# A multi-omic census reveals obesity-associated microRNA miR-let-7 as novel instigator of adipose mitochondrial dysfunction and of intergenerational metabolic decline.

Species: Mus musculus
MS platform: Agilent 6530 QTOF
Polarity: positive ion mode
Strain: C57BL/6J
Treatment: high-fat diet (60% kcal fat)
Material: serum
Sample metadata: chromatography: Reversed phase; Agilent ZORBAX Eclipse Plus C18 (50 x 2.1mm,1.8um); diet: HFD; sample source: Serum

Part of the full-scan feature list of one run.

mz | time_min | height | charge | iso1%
963.219 | 4.80 | 1.2e3 | 1 | 53
319.074 | 4.80 | 1.2e3 | - | -
1013.291 | 4.81 | 8.7e2 | 2 | 80
601.266 | 4.81 | 8.5e2 | - | -
1013.557 | 4.81 | 8.3e2 | - | -
406.206 | 4.82 | 4.1e3 | 2 | 43
960.416 | 4.82 | 2.8e3 | 2 | 93
679.126 | 4.82 | 2.3e3 | 1 | 28
676.041 | 4.82 | 8.3e2 | - | -
737.320 | 4.82 | 6.9e2 | - | -
629.968 | 4.83 | 4.0e3 | 3 | 104
640.616 | 4.83 | 2.7e3 | 3 | 114
220.138 | 4.83 | 2.7e3 | - | -
281.174 | 4.83 | 2.4e3 | - | -
635.624 | 4.83 | 1.9e3 | 3 | 67
480.964 | 4.83 | 1.0e3 | - | -
963.430 | 4.83 | 9.8e2 | 2 | 115
203.111 | 4.83 | 8.5e2 | - | -
971.896 | 4.83 | 7.0e2 | - | -
897.942 | 4.83 | 1.7e3 | 2 | 106
966.428 | 4.83 | 1.1e3 | 2 | 78
675.861 | 4.83 | 1.1e3 | 2 | 66
477.148 | 4.83 | 8.8e2 | - | -
480.716 | 4.83 | 8.5e2 | 2 | 86
676.204 | 4.83 | 8.0e2 | - | -
598.964 | 4.84 | 7.1e2 | 3 | 119
174.113 | 4.85 | 2.6e3 | - | -
483.137 | 4.85 | 1.5e3 | - | -
504.204 | 4.85 | 8.7e2 | - | -
461.155 | 4.85 | 2.0e3 | - | -
439.171 | 4.85 | 1.0e3 | - | -
321.096 | 4.85 | 9.0e2 | - | -
982.995 | 4.86 | 4.1e3 | 2 | 150
994.482 | 4.86 | 2.4e3 | - | -
655.668 | 4.86 | 2.0e3 | 3 | 107
943.975 | 4.86 | 8.0e2 | - | -
983.341 | 4.86 | 2.7e3 | - | -
208.098 | 4.86 | 2.0e3 | - | -
481.243 | 4.86 | 1.4e3 | - | -
819.078 | 4.86 | 1.4e3 | - | -
